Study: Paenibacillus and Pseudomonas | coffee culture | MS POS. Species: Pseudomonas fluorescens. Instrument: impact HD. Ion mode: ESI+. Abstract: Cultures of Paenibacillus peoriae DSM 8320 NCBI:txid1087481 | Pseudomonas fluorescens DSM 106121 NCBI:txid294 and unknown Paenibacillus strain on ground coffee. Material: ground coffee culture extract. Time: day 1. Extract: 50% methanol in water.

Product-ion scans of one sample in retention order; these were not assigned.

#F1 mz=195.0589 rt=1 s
195.0589 / 29, 139.0316 / 5, 138.0284 / 100, 123.0020 / 14, 110.0282 / 23, 108.9959 / 4, 83.0111 / 6

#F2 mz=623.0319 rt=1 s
623.0312 / 100, 559.0165 / 4, 558.0137 / 26, 541.0060 / 8, 540.0014 / 78, 477.9825 / 26, 475.9859 / 14, 457.9765 / 5, 455.9785 / 12, 415.9613 / 10, 413.9670 / 10, 393.9586 / 16, 351.9459 / 5, 331.9397 / 6, 289.9232 / 4

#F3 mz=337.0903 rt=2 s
313.0874 / 4, 297.0791 / 7, 295.0737 / 8, 293.9680 / 5, 292.9670 / 10, 271.0714 / 5, 269.0244 / 5, 256.9475 / 7, 253.0558 / 4, 252.9541 / 5, 197.0662 / 4, 196.0611 / 5, 195.0587 / 100, 181.0066 / 5, 172.9776 / 5, 164.9509 / 4, 138.0295 / 12, 134.9579 / 8, 134.0570 / 5, 116.9439 / 11, 101.9050 / 4, 98.9296 / 10

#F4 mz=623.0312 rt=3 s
623.0316 / 100, 558.0139 / 29, 541.0057 / 9, 540.0025 / 84, 477.9842 / 32, 475.9854 / 18, 455.9789 / 15, 415.9633 / 11, 413.9693 / 12, 393.9589 / 13, 353.9417 / 4, 351.9463 / 7, 331.9373 / 6

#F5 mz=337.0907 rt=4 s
337.0879 / 5, 313.0826 / 6, 295.0756 / 6, 292.9680 / 10, 256.9365 / 8, 253.0096 / 6, 216.9247 / 8, 196.0643 / 14, 195.0588 / 100, 192.9667 / 6, 190.9416 / 5, 189.0009 / 5, 180.9980 / 5, 162.9851 / 6, 144.9767 / 5, 138.0308 / 12, 134.9598 / 10, 116.9469 / 14, 114.9075 / 5, 101.9061 / 7, 98.9303 / 12

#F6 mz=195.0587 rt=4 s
195.0589 / 30, 139.0312 / 6, 138.0283 / 100, 123.0021 / 15, 110.0280 / 24, 108.9960 / 3, 83.0111 / 7

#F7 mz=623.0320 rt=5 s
623.0319 / 100, 558.0136 / 26, 541.0026 / 8, 540.0021 / 76, 477.9823 / 29, 475.9875 / 16, 455.9791 / 14, 415.9602 / 10, 413.9662 / 9, 393.9586 / 15, 351.9455 / 6, 331.9372 / 8, 289.9244 / 4

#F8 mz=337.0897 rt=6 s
337.0920 / 17, 313.0791 / 12, 297.0764 / 7, 292.9707 / 12, 274.9547 / 7, 257.0140 / 6, 256.9560 / 6, 252.9300 / 6, 236.9096 / 6, 216.9447 / 6, 196.0608 / 5, 195.0575 / 100, 180.9997 / 6, 175.0023 / 6, 138.0271 / 16, 137.9323 / 5, 116.9435 / 13, 116.9225 / 5, 101.9062 / 11, 98.9289 / 11

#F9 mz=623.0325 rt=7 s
623.0320 / 100, 558.0148 / 29, 541.0056 / 9, 540.0026 / 83, 477.9829 / 30, 475.9876 / 17, 457.9751 / 4, 455.9791 / 12, 415.9614 / 11, 413.9675 / 9, 393.9602 / 16, 353.9418 / 4, 351.9463 / 6, 331.9382 / 8, 289.9255 / 5

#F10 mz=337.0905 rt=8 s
337.0892 / 10, 292.9659 / 12, 271.0704 / 4, 256.9420 / 5, 253.0596 / 5, 252.9534 / 6, 247.0362 / 4, 234.9372 / 9, 233.0112 / 7, 196.0638 / 13, 195.0598 / 100, 180.9949 / 6, 138.0282 / 26, 119.9188 / 7, 116.9431 / 14, 101.9036 / 9, 98.9297 / 12

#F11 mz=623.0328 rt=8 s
623.0318 / 100, 558.0129 / 28, 541.0046 / 7, 540.0026 / 80, 477.9823 / 27, 475.9869 / 14, 455.9788 / 12, 415.9632 / 13, 413.9662 / 10, 393.9601 / 14, 353.9429 / 4, 351.9450 / 4, 331.9398 / 7, 289.9240 / 4

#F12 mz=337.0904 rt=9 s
337.0884 / 10, 332.0303 / 5, 292.9720 / 12, 287.0556 / 6, 281.0316 / 6, 270.9603 / 6, 270.3366 / 5, 256.9445 / 8, 252.0207 / 5, 239.0287 / 6, 214.9860 / 5, 196.0619 / 18, 195.0589 / 100, 162.9843 / 7, 138.0295 / 9, 134.9596 / 5, 130.9644 / 7, 116.9428 / 16, 101.9052 / 8, 98.9304 / 16

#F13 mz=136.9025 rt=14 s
125.0089 / 11, 120.0377 / 8, 110.0176 / 39, 107.0302 / 16, 95.9991 / 21, 94.0185 / 90, 93.0099 / 33, 92.0035 / 100, 79.9997 / 10, 78.9913 / 22, 77.9828 / 14

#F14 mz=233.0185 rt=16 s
195.0589 / 4, 175.0101 / 5, 172.9973 / 5, 163.0113 / 9, 160.9963 / 10, 154.9901 / 5, 145.9979 / 4, 144.9988 / 22, 140.9854 / 4, 138.0187 / 12, 136.9910 / 10, 136.9030 / 29, 118.9766 / 7, 116.9457 / 6, 110.0272 / 9, 108.0363 / 5, 103.9792 / 4, 102.9600 / 4, 100.9637 / 18, 98.9314 / 7, 94.0183 / 100, 84.9797 / 5

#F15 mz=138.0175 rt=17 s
138.0169 / 100, 136.0015 / 9, 125.0079 / 8, 120.0391 / 10, 112.9664 / 3, 110.0170 / 23, 107.0305 / 11, 105.0014 / 3, 102.9807 / 3, 95.9984 / 10, 94.0190 / 64, 93.0105 / 25, 92.0028 / 39, 82.0043 / 3, 78.9912 / 13, 77.9832 / 7, 64.9851 / 5

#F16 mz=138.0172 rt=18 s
138.0177 / 100, 136.0229 / 10, 125.0054 / 7, 123.0270 / 4, 122.0181 / 5, 118.9941 / 24, 111.9949 / 4, 110.0175 / 21, 109.0091 / 5, 107.9980 / 3, 107.0285 / 12, 95.9987 / 9, 95.0211 / 3, 94.0181 / 49, 93.0114 / 10, 92.0026 / 32, 91.9766 / 6, 80.0005 / 4, 78.9921 / 4, 77.9827 / 4

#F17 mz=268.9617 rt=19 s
212.0851 / 10, 211.0813 / 100, 210.0956 / 7, 184.0151 / 6, 183.0824 / 12, 165.0688 / 11, 146.0800 / 4, 141.0284 / 14, 138.0528 / 4, 138.0183 / 9, 120.0387 / 5, 110.0260 / 4, 98.0140 / 5, 86.0115 / 3

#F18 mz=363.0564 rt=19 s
303.0383 / 10, 301.0595 / 10, 289.0580 / 11, 281.0381 / 11, 205.0308 / 10, 204.0759 / 10, 204.0336 / 12, 203.0138 / 13, 199.0199 / 12, 190.0287 / 15, 187.0168 / 29, 184.9798 / 11, 175.0136 / 17, 172.9964 / 14, 171.0163 / 12, 166.9182 / 11, 160.9998 / 13, 160.0036 / 18, 159.0116 / 12, 144.9978 / 11, 142.9625 / 17, 138.0176 / 100

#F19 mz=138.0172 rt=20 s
138.0170 / 100, 136.0250 / 23, 125.0066 / 8, 122.0197 / 5, 119.9978 / 6, 118.9940 / 57, 111.9964 / 13, 110.0163 / 23, 109.0067 / 9, 108.0010 / 5, 99.9807 / 3, 95.9989 / 10, 95.0225 / 6, 94.0186 / 56, 93.9836 / 4, 93.0110 / 19, 92.0023 / 27, 91.9776 / 9, 91.0071 / 4, 78.9913 / 4, 77.9836 / 8, 64.9840 / 3

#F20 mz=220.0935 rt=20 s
220.0936 / 100, 202.0810 / 23, 187.0540 / 8, 186.0477 / 8, 181.9784 / 4, 178.9913 / 7, 176.0629 / 12, 163.9653 / 4, 161.0302 / 7, 160.0278 / 92, 149.0271 / 6, 148.0259 / 77, 145.9514 / 4, 136.0238 / 34, 120.0396 / 4, 118.9935 / 9, 118.9776 / 8, 116.9426 / 5, 110.0170 / 6, 100.9627 / 7, 98.9302 / 8, 94.0172 / 4

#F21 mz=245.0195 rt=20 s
187.0139 / 5, 179.0091 / 18, 162.0013 / 5, 160.9953 / 30, 160.0131 / 6, 157.0008 / 6, 144.9967 / 8, 142.9818 / 16, 141.9987 / 15, 138.9881 / 8, 137.9933 / 10, 136.9915 / 54, 124.0359 / 23, 120.9760 / 14, 119.9789 / 16, 118.9776 / 100, 112.9639 / 5, 112.0085 / 9, 110.9613 / 11, 102.9627 / 9, 101.9645 / 8, 100.9631 / 60

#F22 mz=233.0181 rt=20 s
191.0463 / 26, 188.9973 / 10, 187.0171 / 9, 174.0430 / 18, 173.0341 / 21, 171.0183 / 11, 163.0131 / 15, 162.0683 / 8, 150.9341 / 9, 149.0353 / 10, 144.9972 / 44, 142.9814 / 11, 138.9880 / 8, 136.9913 / 24, 130.9798 / 11, 126.9842 / 15, 124.0353 / 100, 118.9773 / 47, 110.9610 / 9, 110.0279 / 84, 100.9634 / 40, 95.9967 / 9

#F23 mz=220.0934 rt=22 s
220.0937 / 100, 202.0810 / 24, 194.0888 / 5, 187.0560 / 5, 186.0478 / 6, 176.0640 / 11, 161.0301 / 5, 160.0278 / 89, 149.0292 / 8, 148.0255 / 91, 136.0237 / 35, 134.9584 / 5, 134.0215 / 4, 132.0417 / 7, 120.0398 / 5, 118.9927 / 10, 118.9777 / 9, 116.9440 / 8, 110.0165 / 14, 107.0291 / 6, 100.9632 / 4, 98.9295 / 14

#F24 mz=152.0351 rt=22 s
152.0346 / 33, 150.0558 / 16, 136.0369 / 6, 134.9923 / 3, 134.0207 / 9, 126.0148 / 3, 125.0066 / 4, 122.0199 / 12, 120.0387 / 5, 110.0155 / 12, 109.0088 / 100, 108.0005 / 13, 107.0293 / 4, 106.0220 / 6, 94.0188 / 5, 92.0025 / 9, 79.9999 / 16

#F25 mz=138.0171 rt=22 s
138.0169 / 100, 136.0374 / 36, 136.0029 / 5, 125.0047 / 11, 123.0277 / 15, 122.0197 / 11, 120.0398 / 13, 118.9933 / 56, 111.9975 / 34, 110.0168 / 80, 109.0069 / 14, 108.0010 / 7, 107.0290 / 9, 95.9984 / 15, 94.0184 / 69, 93.9819 / 27, 93.0104 / 38, 92.0028 / 48, 91.9780 / 10, 80.9861 / 5, 78.9910 / 13, 64.9843 / 5

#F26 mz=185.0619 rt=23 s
160.0770 / 5, 160.0103 / 5, 149.0347 / 8, 141.9974 / 12, 138.9873 / 6, 137.9934 / 11, 137.0344 / 8, 136.9913 / 66, 123.0257 / 8, 121.0350 / 12, 120.9749 / 23, 119.9800 / 15, 119.0193 / 8, 118.9773 / 100, 111.9616 / 4, 110.9610 / 23, 107.0153 / 8, 102.9610 / 9, 101.9653 / 12, 100.9632 / 86, 95.0147 / 5, 94.0191 / 4

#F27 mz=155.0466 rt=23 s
155.0474 / 100, 153.0368 / 28, 138.0903 / 38, 137.0336 / 28, 136.0369 / 36, 127.0470 / 29, 126.0148 / 61, 123.0272 / 34, 122.0192 / 31, 110.0541 / 24, 110.0149 / 42, 109.0085 / 44, 108.0017 / 22, 107.0172 / 26, 98.0508 / 21, 96.0333 / 17, 94.0178 / 18, 91.0053 / 23, 90.9011 / 21, 82.0157 / 55, 79.9996 / 25, 70.0121 / 74

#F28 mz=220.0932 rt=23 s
220.0930 / 100, 218.0915 / 13, 202.0797 / 27, 194.0888 / 11, 176.0726 / 20, 176.0405 / 9, 174.0620 / 8, 160.0279 / 77, 148.0260 / 90, 146.0596 / 8, 136.0247 / 34, 135.0290 / 7, 134.0581 / 10, 134.0208 / 11, 133.0498 / 8, 132.0407 / 9, 120.0392 / 10, 118.9936 / 12, 116.9437 / 10, 110.0167 / 34, 107.0289 / 14, 98.9295 / 28

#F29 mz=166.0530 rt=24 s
166.0530 / 78, 164.0742 / 17, 164.0377 / 21, 151.0271 / 49, 148.0394 / 21, 147.0310 / 25, 146.0243 / 12, 136.0372 / 15, 133.0141 / 22, 124.0324 / 14, 123.0270 / 100, 122.0190 / 73, 121.0461 / 35, 120.0396 / 83, 118.9779 / 13, 109.0079 / 22, 108.0008 / 75, 107.0292 / 65, 106.0210 / 19, 94.0177 / 19, 93.0095 / 17, 92.0033 / 14

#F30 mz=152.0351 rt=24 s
152.0354 / 54, 150.0535 / 100, 136.0371 / 9, 135.0160 / 11, 134.0220 / 23, 133.0117 / 20, 126.0145 / 13, 124.0334 / 8, 123.0263 / 32, 122.0200 / 30, 120.0389 / 9, 120.0039 / 9, 110.0161 / 18, 109.0088 / 89, 108.0381 / 9, 107.9996 / 58, 107.0294 / 8, 106.0209 / 16, 105.9963 / 9, 94.0192 / 15, 92.0027 / 12, 79.9991 / 29

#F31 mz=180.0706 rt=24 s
180.0701 / 100, 178.0919 / 12, 178.0555 / 19, 164.0359 / 24, 162.0574 / 12, 151.0268 / 40, 138.0167 / 12, 137.0436 / 16, 136.0376 / 85, 134.0216 / 42, 132.0414 / 13, 123.0269 / 29, 122.0187 / 39, 121.0448 / 16, 120.0397 / 36, 108.0006 / 19, 107.0292 / 41, 106.0200 / 17, 95.9985 / 13, 94.0174 / 14, 93.0110 / 29, 92.0031 / 12

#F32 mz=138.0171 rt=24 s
138.0177 / 100, 136.0367 / 80, 125.0064 / 16, 123.0272 / 70, 122.0192 / 18, 120.0399 / 21, 118.9936 / 66, 111.9968 / 24, 110.0168 / 84, 109.0059 / 19, 108.0005 / 19, 95.9982 / 15, 94.0188 / 54, 93.9815 / 15, 93.0100 / 34, 92.0022 / 46, 91.9774 / 23, 91.0082 / 12, 79.9986 / 12, 78.9894 / 11, 77.9833 / 20, 66.9869 / 11

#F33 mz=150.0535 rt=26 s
150.0556 / 100, 148.0392 / 6, 135.0175 / 4, 134.0207 / 7, 133.0119 / 10, 131.0206 / 7, 126.0155 / 6, 123.0263 / 10, 122.0193 / 25, 120.0031 / 8, 118.9932 / 5, 117.0155 / 10, 110.0156 / 5, 109.0088 / 25, 108.0004 / 26, 107.0291 / 4, 106.0198 / 6, 94.0193 / 7, 93.0105 / 5, 92.0033 / 4, 80.9832 / 5, 79.9991 / 7

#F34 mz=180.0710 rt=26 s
180.0711 / 73, 178.0904 / 16, 178.0557 / 18, 164.0378 / 30, 162.0574 / 16, 151.0275 / 35, 137.0451 / 19, 136.0377 / 100, 135.0280 / 12, 134.0212 / 30, 133.0126 / 13, 132.0414 / 11, 123.0271 / 17, 122.0194 / 22, 120.0391 / 29, 110.0168 / 10, 109.0078 / 21, 108.0008 / 31, 107.0295 / 33, 95.9981 / 13, 94.0178 / 13, 93.0116 / 11

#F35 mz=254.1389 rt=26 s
254.1385 / 11, 252.0992 / 10, 252.0689 / 4, 207.0870 / 5, 197.1003 / 4, 196.0864 / 9, 195.0840 / 100, 194.1000 / 8, 178.0538 / 4, 167.0850 / 30, 164.0378 / 5, 154.0385 / 3, 150.0198 / 3, 148.0400 / 5, 146.0226 / 3, 136.0359 / 3, 125.0307 / 21, 122.0188 / 5, 107.0281 / 5, 98.0145 / 9, 95.9977 / 4, 70.0125 / 3

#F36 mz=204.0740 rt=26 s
204.0741 / 100, 202.0585 / 11, 187.0689 / 5, 186.0611 / 12, 178.0555 / 7, 176.0739 / 4, 174.0596 / 5, 162.0574 / 4, 160.0400 / 6, 159.0682 / 6, 158.0611 / 16, 148.0397 / 5, 146.0234 / 4, 145.0411 / 5, 144.0435 / 17, 134.0222 / 7, 132.0417 / 13, 125.0071 / 5, 118.9779 / 4, 108.0344 / 5, 108.0012 / 6, 107.0290 / 33

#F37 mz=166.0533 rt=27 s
166.0524 / 22, 164.0737 / 7, 164.0367 / 8, 151.0267 / 6, 148.0394 / 9, 147.0297 / 10, 146.0251 / 9, 136.0388 / 11, 133.0142 / 6, 125.0298 / 5, 123.0262 / 18, 122.0195 / 22, 121.0443 / 11, 120.0397 / 100, 109.0093 / 10, 108.0009 / 19, 107.0293 / 17, 106.0219 / 6, 104.0124 / 7, 103.0094 / 62, 94.0177 / 14, 79.9999 / 5

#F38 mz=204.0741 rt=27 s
204.0742 / 100, 202.0580 / 14, 187.0684 / 7, 186.0603 / 10, 186.0240 / 3, 178.0546 / 5, 174.0591 / 5, 160.0357 / 4, 159.0686 / 7, 158.0621 / 21, 146.0588 / 5, 145.0468 / 5, 144.0436 / 17, 134.0211 / 6, 132.0414 / 8, 131.0323 / 3, 130.0258 / 3, 125.0061 / 5, 108.0334 / 4, 108.0005 / 5, 107.0290 / 30, 92.0020 / 4

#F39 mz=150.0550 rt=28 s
150.0557 / 100, 148.0405 / 4, 135.0281 / 3, 134.0199 / 8, 133.0138 / 4, 131.0210 / 3, 126.0150 / 6, 123.0278 / 3, 122.0199 / 16, 120.0037 / 8, 117.0157 / 4, 110.0163 / 5, 109.0082 / 26, 108.0008 / 21, 107.0286 / 5, 106.0213 / 3, 104.0057 / 3, 94.0171 / 2, 92.0033 / 4, 81.0068 / 3, 80.9845 / 8, 80.0001 / 6

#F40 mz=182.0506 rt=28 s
182.0511 / 22, 180.0706 / 25, 165.0445 / 6, 164.0377 / 24, 152.0339 / 6, 151.0269 / 24, 137.0427 / 14, 136.9896 / 6, 136.0376 / 100, 134.0224 / 10, 123.0272 / 16, 122.0192 / 17, 120.0397 / 14, 118.9768 / 5, 110.0163 / 6, 109.0087 / 26, 108.0361 / 6, 108.0004 / 47, 107.0295 / 10, 100.9626 / 9, 94.0172 / 7, 79.9996 / 6

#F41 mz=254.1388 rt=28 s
252.1357 / 6, 252.1006 / 11, 197.0999 / 7, 196.0869 / 10, 195.0834 / 100, 194.1013 / 7, 169.1010 / 6, 167.0850 / 30, 164.0367 / 5, 162.0222 / 5, 154.0389 / 4, 148.0401 / 6, 146.0233 / 4, 138.0161 / 4, 136.0372 / 6, 125.0304 / 19, 122.0200 / 7, 110.0261 / 4, 107.0287 / 6, 98.0141 / 11, 80.9834 / 4, 70.0123 / 5

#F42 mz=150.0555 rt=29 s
150.0557 / 100, 148.0402 / 5, 134.0205 / 8, 133.0130 / 6, 126.0151 / 10, 125.0063 / 3, 122.0190 / 12, 120.0399 / 3, 120.0034 / 10, 117.0155 / 3, 110.0143 / 6, 109.0084 / 34, 108.0005 / 27, 107.0290 / 4, 106.0197 / 3, 95.9997 / 3, 94.0179 / 4, 93.0107 / 2, 92.0019 / 3, 81.0055 / 3, 80.9833 / 16, 79.9995 / 10

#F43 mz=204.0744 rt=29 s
204.0745 / 100, 202.0583 / 24, 187.0682 / 6, 186.0603 / 9, 186.0256 / 6, 178.0549 / 8, 174.0595 / 8, 160.0369 / 6, 159.0668 / 5, 158.0622 / 27, 148.0400 / 6, 146.0588 / 9, 144.0434 / 20, 134.0214 / 8, 132.0408 / 9, 131.0334 / 6, 125.0068 / 6, 108.0327 / 4, 108.0006 / 6, 107.0289 / 35, 95.9986 / 4, 92.0019 / 5

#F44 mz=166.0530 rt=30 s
166.0527 / 23, 164.0726 / 10, 164.0367 / 17, 151.0257 / 9, 148.0388 / 14, 146.0240 / 10, 138.0166 / 8, 136.0392 / 15, 125.0318 / 9, 124.0346 / 8, 123.0264 / 25, 122.0199 / 20, 121.0444 / 13, 120.0399 / 100, 119.0200 / 8, 109.0095 / 16, 108.0006 / 23, 107.0290 / 23, 103.0096 / 57, 94.0176 / 19, 80.9838 / 8, 80.0006 / 9

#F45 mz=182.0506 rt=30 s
182.0504 / 30, 180.1069 / 9, 180.0703 / 32, 164.0361 / 21, 152.0328 / 8, 151.0283 / 16, 138.0194 / 9, 137.0437 / 15, 136.0373 / 100, 124.0016 / 8, 123.0271 / 27, 122.0198 / 34, 120.0386 / 11, 110.0174 / 10, 109.0088 / 20, 108.0356 / 10, 108.0000 / 44, 107.0285 / 16, 100.9629 / 8, 95.9989 / 14, 94.0191 / 12, 80.0004 / 9

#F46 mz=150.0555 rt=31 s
150.0556 / 100, 148.0769 / 3, 137.0105 / 5, 135.0289 / 5, 134.0205 / 11, 133.0121 / 5, 126.0137 / 6, 123.9979 / 4, 123.0257 / 3, 122.0194 / 20, 120.0036 / 12, 117.0151 / 3, 110.0154 / 4, 109.0087 / 26, 108.0007 / 21, 107.0204 / 4, 104.0044 / 3, 95.9969 / 4, 94.0172 / 4, 93.0107 / 11, 80.9832 / 20, 79.9996 / 7

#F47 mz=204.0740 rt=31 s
204.0742 / 100, 202.0587 / 32, 187.0657 / 7, 187.0340 / 5, 186.0603 / 11, 186.0254 / 5, 176.0757 / 9, 176.0395 / 7, 174.0600 / 9, 160.0408 / 12, 159.0702 / 8, 158.0629 / 20, 148.0406 / 13, 146.0587 / 7, 146.0233 / 7, 144.0444 / 19, 134.0211 / 10, 132.0419 / 11, 130.0246 / 8, 122.0193 / 5, 108.0003 / 6, 107.0289 / 38

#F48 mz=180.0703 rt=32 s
180.0706 / 58, 178.0915 / 100, 178.0558 / 47, 165.0461 / 19, 164.0375 / 16, 162.0567 / 15, 152.0350 / 14, 151.0265 / 17, 137.0439 / 17, 136.0376 / 76, 134.0217 / 33, 133.0469 / 16, 133.0122 / 35, 132.0415 / 89, 123.0274 / 34, 122.0189 / 39, 121.0443 / 22, 120.0399 / 96, 109.0091 / 18, 108.0364 / 35, 107.0292 / 82, 93.0103 / 16

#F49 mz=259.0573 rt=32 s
216.0777 / 10, 214.0841 / 11, 214.0588 / 15, 202.0552 / 19, 201.0503 / 60, 200.0423 / 14, 173.9517 / 10, 158.0604 / 10, 155.9390 / 11, 152.9718 / 13, 150.9330 / 27, 148.0414 / 11, 146.0583 / 12, 144.0444 / 9, 142.9191 / 12, 138.0530 / 10, 134.9592 / 34, 134.0216 / 11, 132.9182 / 13, 116.9435 / 53, 107.0275 / 11, 98.9300 / 100

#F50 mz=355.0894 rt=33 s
164.0080 / 9, 163.0056 / 100, 144.9915 / 11, 135.0054 / 15, 116.9912 / 5

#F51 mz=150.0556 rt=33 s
150.0548 / 100, 137.0092 / 5, 134.0204 / 11, 133.0410 / 6, 133.0128 / 6, 132.0422 / 10, 131.0228 / 4, 126.0162 / 7, 122.0202 / 22, 120.0031 / 13, 117.0154 / 6, 110.0164 / 8, 109.0088 / 28, 108.0011 / 25, 107.0268 / 5, 106.0219 / 19, 104.0040 / 5, 94.0166 / 5, 93.0107 / 51, 92.0027 / 19, 80.9839 / 21, 79.9975 / 7

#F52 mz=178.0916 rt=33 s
178.0916 / 100, 176.0387 / 9, 165.0447 / 9, 160.0781 / 6, 160.0420 / 10, 150.0172 / 11, 148.0401 / 9, 137.0429 / 7, 136.0367 / 12, 134.0210 / 17, 133.0500 / 14, 133.0147 / 24, 132.0415 / 51, 122.0191 / 13, 121.0465 / 16, 120.0402 / 57, 118.0243 / 8, 108.0362 / 29, 108.0016 / 6, 107.0291 / 78, 98.9295 / 8, 92.0021 / 8

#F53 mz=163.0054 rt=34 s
161.0381 / 34, 148.0434 / 23, 147.0320 / 30, 146.0249 / 25, 145.0397 / 83, 136.0374 / 45, 135.0076 / 29, 134.0228 / 29, 133.0373 / 22, 133.0141 / 26, 123.0280 / 35, 122.0203 / 52, 121.0418 / 16, 120.0409 / 74, 119.0234 / 15, 117.0160 / 16, 116.9921 / 22, 109.0082 / 100, 108.0026 / 25, 107.0290 / 31, 94.0173 / 18, 88.9910 / 96

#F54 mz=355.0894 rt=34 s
164.0094 / 9, 163.0054 / 100, 144.9925 / 14, 135.0059 / 17, 116.9918 / 6

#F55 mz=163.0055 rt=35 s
161.0406 / 14, 148.0396 / 18, 147.0324 / 9, 146.0228 / 9, 145.0410 / 13, 138.0152 / 11, 136.0374 / 24, 135.0046 / 14, 134.0214 / 22, 133.0397 / 13, 133.0149 / 15, 123.0261 / 17, 122.0198 / 28, 120.0396 / 36, 118.0225 / 10, 116.9924 / 19, 109.0091 / 100, 107.9999 / 11, 107.0277 / 9, 106.0200 / 12, 88.9909 / 75, 80.0000 / 14

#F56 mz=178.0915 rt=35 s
178.0916 / 100, 165.0443 / 7, 160.0415 / 7, 150.0204 / 5, 148.0402 / 6, 136.0369 / 13, 134.0577 / 9, 134.0212 / 12, 133.0476 / 11, 133.0133 / 7, 132.0413 / 41, 132.0052 / 7, 123.0281 / 6, 122.0194 / 10, 121.0461 / 18, 120.0397 / 56, 108.0364 / 26, 108.0017 / 8, 107.0292 / 62, 106.0211 / 9, 92.0021 / 5, 80.9839 / 15

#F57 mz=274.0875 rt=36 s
274.0873 / 100, 272.1083 / 5, 260.1071 / 3, 260.0652 / 14, 259.0625 / 69, 258.0535 / 5, 244.0371 / 13, 241.0490 / 3, 230.0547 / 4, 226.0280 / 3, 216.0726 / 3, 216.0393 / 15, 215.0672 / 17, 214.0584 / 3, 213.0510 / 3, 202.0586 / 3, 200.0414 / 4, 195.0583 / 13, 188.0394 / 4, 170.0288 / 4, 138.0280 / 7, 137.0202 / 4

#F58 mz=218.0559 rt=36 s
218.0557 / 100, 216.0759 / 22, 190.0553 / 10, 189.0471 / 6, 188.0403 / 16, 176.0383 / 6, 174.0588 / 15, 172.0451 / 10, 160.0296 / 6, 151.0282 / 9, 150.9334 / 8, 146.0592 / 17, 146.0245 / 7, 144.0433 / 15, 134.9579 / 5, 134.0216 / 5, 132.9175 / 7, 132.0417 / 19, 131.0328 / 5, 116.9436 / 10, 107.0283 / 7, 98.9295 / 23

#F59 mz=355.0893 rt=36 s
164.0089 / 9, 163.0055 / 100, 144.9920 / 14, 135.0060 / 16, 116.9915 / 4

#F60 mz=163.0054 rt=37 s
163.0083 / 11, 161.0369 / 19, 148.0392 / 27, 147.0334 / 20, 146.0257 / 15, 145.0398 / 18, 136.0355 / 25, 135.0062 / 30, 134.0205 / 23, 133.0147 / 12, 123.0269 / 23, 122.0197 / 33, 120.0396 / 26, 118.0245 / 12, 117.0132 / 10, 116.9896 / 33, 110.0178 / 11, 109.0089 / 100, 108.0011 / 14, 106.0212 / 16, 88.9911 / 90, 79.9990 / 13

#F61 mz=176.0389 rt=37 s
176.0394 / 18, 174.0588 / 12, 160.0286 / 15, 150.0201 / 7, 148.0396 / 18, 134.0219 / 13, 133.0466 / 6, 133.0138 / 15, 132.0412 / 45, 132.0048 / 6, 130.0255 / 11, 121.0430 / 7, 120.0396 / 33, 108.0368 / 16, 108.0020 / 6, 107.0293 / 57, 106.0215 / 6, 98.9288 / 7, 95.9979 / 10, 92.0034 / 11, 81.9873 / 8, 80.9836 / 100

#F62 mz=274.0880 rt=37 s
274.0870 / 100, 272.1090 / 4, 272.0738 / 3, 260.0651 / 9, 259.0623 / 75, 258.0548 / 7, 244.0373 / 12, 230.0554 / 3, 228.0779 / 3, 226.0275 / 3, 216.0384 / 14, 215.0679 / 10, 214.0596 / 4, 213.0513 / 3, 200.0414 / 3, 198.0264 / 3, 195.0584 / 10, 188.0410 / 3, 170.0277 / 5, 138.0270 / 6, 137.0207 / 4, 110.0232 / 3

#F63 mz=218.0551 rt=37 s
218.0549 / 100, 216.0743 / 23, 190.0572 / 8, 189.0480 / 5, 188.0408 / 14, 174.0601 / 16, 172.0442 / 14, 162.0581 / 6, 160.0380 / 6, 158.0606 / 5, 151.0276 / 12, 150.9341 / 12, 148.0277 / 5, 146.0591 / 18, 146.0238 / 6, 144.0442 / 8, 134.0233 / 5, 132.9200 / 10, 132.0413 / 21, 116.9440 / 10, 107.0285 / 7, 98.9297 / 28
